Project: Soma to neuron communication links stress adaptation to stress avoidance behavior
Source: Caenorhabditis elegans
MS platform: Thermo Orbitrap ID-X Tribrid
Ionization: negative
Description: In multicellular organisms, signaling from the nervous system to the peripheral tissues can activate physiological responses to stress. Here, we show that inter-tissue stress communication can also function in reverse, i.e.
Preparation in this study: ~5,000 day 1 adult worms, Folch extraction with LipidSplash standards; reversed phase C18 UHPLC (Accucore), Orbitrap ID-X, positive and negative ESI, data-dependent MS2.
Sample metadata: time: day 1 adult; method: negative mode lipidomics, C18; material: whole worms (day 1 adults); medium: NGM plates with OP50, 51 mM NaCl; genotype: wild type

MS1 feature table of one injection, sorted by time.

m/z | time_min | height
311.1863 | 17.37 | 1.0e5
361.1500 | 17.37 | 9.8e4
373.2228 | 17.37 | 9.8e4
489.2338 | 17.37 | 9.4e4
461.2026 | 17.37 | 9.4e4
465.2338 | 17.37 | 8.0e4
473.2744 | 17.37 | 7.9e4
390.1847 | 17.37 | 7.6e4
347.1345 | 17.37 | 7.5e4
487.2545 | 17.37 | 7.5e4
297.2070 | 17.37 | 7.3e4
432.2316 | 17.37 | 7.1e4
257.1756 | 17.37 | 7.1e4
533.2602 | 17.37 | 6.8e4
383.2799 | 17.37 | 6.8e4
399.1656 | 17.37 | 6.7e4
329.1968 | 17.37 | 6.7e4
299.2226 | 17.37 | 6.5e4
858.6662 | 17.37 | 6.2e4
360.1742 | 17.37 | 5.6e4
393.2126 | 17.37 | 5.6e4
404.2004 | 17.37 | 5.4e4
315.2175 | 17.37 | 5.3e4
353.2694 | 17.37 | 5.3e4
425.3270 | 17.37 | 5.3e4
332.1431 | 17.37 | 5.0e4
509.2602 | 17.37 | 4.9e4
434.2111 | 17.37 | 4.7e4
529.3017 | 17.37 | 4.6e4
294.1791 | 17.37 | 4.6e4
258.1062 | 17.37 | 4.5e4
445.2805 | 17.37 | 4.4e4
680.5828 | 17.40 | 3.0e5
1000.7356 | 17.40 | 1.3e5
399.2384 | 17.40 | 8.5e4
503.2495 | 17.40 | 7.8e4
413.1814 | 17.40 | 7.6e4
399.2748 | 17.40 | 7.2e4
313.2019 | 17.40 | 6.8e4
355.1394 | 17.40 | 6.1e4
521.2602 | 17.40 | 5.7e4
429.1762 | 17.40 | 5.5e4
343.2486 | 17.40 | 5.5e4
369.2643 | 17.40 | 5.3e4
547.3121 | 17.40 | 5.0e4
273.1706 | 17.40 | 4.9e4
575.3072 | 17.40 | 4.8e4
369.2827 | 17.40 | 4.5e4
749.5868 | 17.42 | 2.6e5
475.2543 | 17.42 | 1.3e5
285.1706 | 17.42 | 1.2e5
862.6521 | 17.42 | 7.7e4
531.3172 | 17.42 | 6.2e4
357.2280 | 17.42 | 6.1e4
471.2596 | 17.42 | 5.9e4
330.1639 | 17.42 | 5.6e4
413.3269 | 17.42 | 5.6e4
387.2385 | 17.42 | 5.5e4
359.1345 | 17.42 | 5.5e4
501.2338 | 17.42 | 5.3e4
385.1501 | 17.42 | 5.2e4
507.2444 | 17.42 | 5.1e4
346.1585 | 17.42 | 4.9e4
411.2021 | 17.42 | 4.8e4
591.3385 | 17.42 | 4.7e4
971.7028 | 17.45 | 1.9e5
313.1655 | 17.45 | 1.3e5
321.1553 | 17.45 | 9.9e4
343.2123 | 17.45 | 9.6e4
377.2177 | 17.45 | 8.2e4
267.1238 | 17.45 | 7.7e4
261.1342 | 17.45 | 7.4e4
325.2383 | 17.45 | 7.1e4
491.2859 | 17.45 | 6.4e4
353.1966 | 17.45 | 6.2e4
274.1376 | 17.45 | 5.9e4
295.1187 | 17.45 | 5.5e4
272.1219 | 17.45 | 5.5e4
355.2123 | 17.45 | 5.2e4
535.3123 | 17.45 | 5.1e4
349.1865 | 17.45 | 5.0e4
403.1606 | 17.45 | 5.0e4
331.2124 | 17.45 | 4.4e4
880.6038 | 17.47 | 2.1e5
291.1448 | 17.47 | 9.3e4
623.5725 | 17.47 | 8.1e4
641.5361 | 17.47 | 6.4e4
257.2397 | 17.47 | 5.3e4
926.6845 | 17.47 | 5.3e4
383.1708 | 17.47 | 5.2e4
309.1706 | 17.47 | 5.1e4
339.1809 | 17.47 | 5.1e4
367.2851 | 17.47 | 4.8e4
341.1237 | 17.47 | 4.5e4
760.5854 | 17.50 | 3.6e5
844.6868 | 17.50 | 2.5e5
757.6222 | 17.50 | 2.0e5
759.5350 | 17.52 | 1.8e5
986.7116 | 17.52 | 1.4e5
449.2026 | 17.52 | 7.8e4
